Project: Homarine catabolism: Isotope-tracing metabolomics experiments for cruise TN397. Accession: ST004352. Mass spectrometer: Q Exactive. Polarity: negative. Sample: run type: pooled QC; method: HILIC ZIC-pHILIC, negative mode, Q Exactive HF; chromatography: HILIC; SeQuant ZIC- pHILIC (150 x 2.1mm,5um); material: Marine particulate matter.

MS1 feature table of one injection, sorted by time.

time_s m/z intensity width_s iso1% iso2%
117 223.061 6.4e4 4 - -
117 159.102 6.0e4 7 - -
117 98.955 3.2e5 7 - -
117 138.019 1.7e5 8 - -
118 137.071 4.8e4 7 - -
119 136.051 4.1e5 4 - -
119 219.052 1.1e5 5 - -
119 241.072 6.9e4 7 - -
121 131.070 3.7e5 6 - -
121 157.086 1.2e5 27 - -
121 139.003 6.4e4 5 - -
121 215.093 5.1e4 23 - -
122 200.058 6.2e4 15 - -
122 112.014 5.6e4 53 - -
122 68.024 5.5e4 25 - -
122 213.044 5.4e4 5 - -
122 129.030 5.1e4 33 - -
122 155.071 4.7e4 7 - -
122 178.073 4.4e4 13 - -
123 142.040 1.2e5 11 - -
123 155.035 9.2e4 20 - -
123 158.072 9.0e4 25 - -
123 100.003 7.0e4 21 - -
123 211.074 6.7e4 10 - -
123 193.073 6.4e4 22 - -
123 125.071 6.4e4 15 - -
123 473.283 5.3e4 15 - -
123 151.051 5.2e4 8 - -
123 237.089 5.1e4 15 - -
123 131.044 5.0e4 17 - -
123 154.061 4.2e4 8 - -
124 173.118 1.6e5 6 - -
124 291.109 8.6e4 8 - -
124 431.244 8.2e4 16 - -
124 117.019 7.6e4 15 - -
124 79.956 5.9e4 9 - -
124 336.328 5.7e4 15 - -
124 113.060 5.6e4 13 - -
124 293.151 4.4e4 11 - -
125 245.103 1.2e5 11 - -
125 141.019 6.0e4 5 - -
125 150.030 5.6e4 29 - -
125 126.030 5.2e4 43 - -
125 229.084 5.0e4 13 - -
125 123.030 4.7e4 11 - -
126 112.051 7.8e4 24 - -
126 239.140 7.7e4 189 - -
126 94.004 6.6e4 26 - -
126 61.043 5.7e4 13 - -
126 227.140 5.6e4 11 - -
126 134.054 4.6e4 18 - -
127 111.055 5.0e5 21 - -
127 122.035 4.5e5 38 - -
127 66.009 4.4e5 13 - -
127 213.089 1.3e5 23 - -
127 108.039 1.2e5 30 - -
127 152.046 1.1e5 13 - -
127 199.105 9.1e4 19 - -
127 169.051 7.6e4 23 - -
127 176.057 7.5e4 51 - -
127 230.105 7.4e4 24 - -
127 170.047 7.1e4 13 - -
127 105.055 6.9e4 6 - -
127 227.202 6.0e4 6 - -
127 93.028 5.8e4 39 - -
127 132.019 5.5e4 5 - -
127 61.009 5.2e4 23 - -
127 189.089 5.0e4 16 - -
127 147.056 4.8e4 15 - -
127 76.987 3.4e5 13 - -
127 151.039 1.3e5 10 - -
127 101.035 8.8e4 10 - -
127 80.024 8.7e4 8 - -
127 66.017 8.7e4 7 - -
127 119.035 7.5e4 15 - -
127 243.100 5.5e4 14 - -
128 115.039 2.0e5 6 - -
128 193.108 1.6e5 6 - -
128 61.036 8.1e4 15 - -
129 256.237 1.5e5 56 - -
129 115.014 5.4e4 7 - -
129 221.155 5.2e4 26 - -
129 115.005 5.1e4 26 - -
130 215.118 1.3e5 12 - -
130 215.620 9.8e4 10 - -
130 235.109 7.8e4 15 - -
131 162.902 1.2e5 6 - -
131 117.020 1.1e5 12 - -
131 176.082 7.5e4 59 - -
131 99.055 5.7e4 14 - -
131 176.094 5.2e4 26 - -
131 154.062 4.3e4 5 - -
132 261.135 9.5e4 5 - -
132 116.933 5.6e4 15 - -
133 74.990 5.1e5 5 - -
133 116.034 4.7e4 9 - -
133 171.029 4.5e4 5 - -
134 93.000 5.8e5 5 - -
134 92.021 4.4e5 5 - -
134 93.018 2.3e5 5 - -
134 91.956 1.0e5 5 - -
134 201.077 1.0e5 26 - -
134 169.087 7.0e4 25 - -
134 336.328 6.8e4 7 - -
135 237.124 3.9e5 109 15 -
135 199.061 2.6e5 11 - -
135 187.061 2.3e5 8 - -
135 283.119 1.4e5 10 - -
135 145.086 6.8e4 4 - -
135 199.170 6.0e4 16 - -
136 201.124 2.9e5 6 - -
136 173.045 1.9e5 6 - -
136 156.996 1.2e5 5 - -
136 225.161 1.1e5 7 - -
136 128.083 9.7e4 5 - -
136 158.081 8.6e4 4 - -
136 141.055 6.2e4 7 - -
136 157.011 6.1e4 51 - -
136 185.046 5.0e4 15 - -
136 311.169 4.8e4 9 - -
136 126.066 4.4e4 21 - -
136 87.044 4.6e5 22 - -
136 150.001 3.5e5 5 - -
136 231.135 2.0e5 6 - -
136 159.102 1.9e5 4 - -
136 143.071 1.5e5 9 - -
136 99.044 1.5e5 5 - -
136 417.229 1.4e5 4 - -
136 258.146 1.3e5 5 - -
136 111.008 1.3e5 4 - -
136 170.082 6.0e4 5 - -
136 155.071 5.1e4 5 - -
137 182.012 3.2e5 4 - -
137 117.055 2.7e5 4 - -
137 129.055 2.2e5 6 - -
137 187.108 1.8e5 4 - -
137 207.102 1.7e5 5 33 -
137 221.068 1.6e5 3 - -
137 186.113 1.3e5 6 - -
137 187.097 9.7e4 5 - -
137 113.023 7.4e4 6 - -
137 218.068 5.5e4 4 - -
138 99.008 1.5e5 4 - -
138 289.093 1.1e5 8 - -
138 61.027 9.0e4 26 - -
138 217.120 8.9e4 5 - -
138 108.045 5.7e4 66 - -
139 227.104 5.7e4 5 - -
139 251.105 5.1e4 10 - -
139 79.956 4.2e4 5 - -
140 61.017 4.0e5 8 - -
140 169.098 2.2e5 49 - -
140 61.004 9.4e4 21 - -
140 214.080 8.9e4 30 - -
140 61.036 8.7e4 14 - -
140 122.024 4.5e4 15 - -
141 85.028 4.7e5 26 - -
141 134.046 6.5e4 28 - -
141 151.051 5.5e4 14 - -
141 239.113 5.3e4 51 - -
141 211.074 4.9e4 16 - -
141 164.065 4.5e4 11 - -
142 75.008 4.6e5 27 - -
142 117.091 4.8e4 42 - -
143 115.029 9.5e4 7 - -
144 88.047 4.6e4 10 - -
144 221.155 4.4e4 19 - -
145 61.001 5.0e5 10 - -
147 61.010 4.9e4 5 - -
149 96.019 5.3e4 51 - -
149 96.984 5.2e4 6 - -
149 116.034 5.0e4 32 - -
151 176.057 4.3e4 7 - -
152 61.036 8.9e4 38 - -
152 117.019 6.3e4 11 - -
154 154.998 6.9e4 10 - -
155 214.080 8.6e4 16 - -
155 154.061 4.9e4 9 - -
155 336.328 4.3e4 12 - -
156 170.996 8.3e4 62 - -
156 228.089 4.4e4 12 - -
157 61.037 8.4e4 37 - -
158 61.001 5.6e5 31 - -
158 151.039 5.2e4 15 - -
158 80.011 4.2e4 33 - -
158 196.063 5.8e4 9 - -
159 121.051 5.0e5 12 - -
159 176.057 4.7e4 6 - -
160 117.019 8.0e4 14 - -
160 237.089 6.0e4 7 - -
160 137.071 5.6e4 13 - -
161 116.933 7.2e4 36 - -
161 311.169 4.2e4 10 - -
162 61.017 3.5e5 6 - -
162 91.039 6.0e4 69 - -
163 337.906 6.1e4 27 - -
163 149.054 4.8e4 14 - -
163 117.055 4.7e4 17 - -
163 199.170 4.5e4 15 - -
164 114.935 1.8e5 12 - -
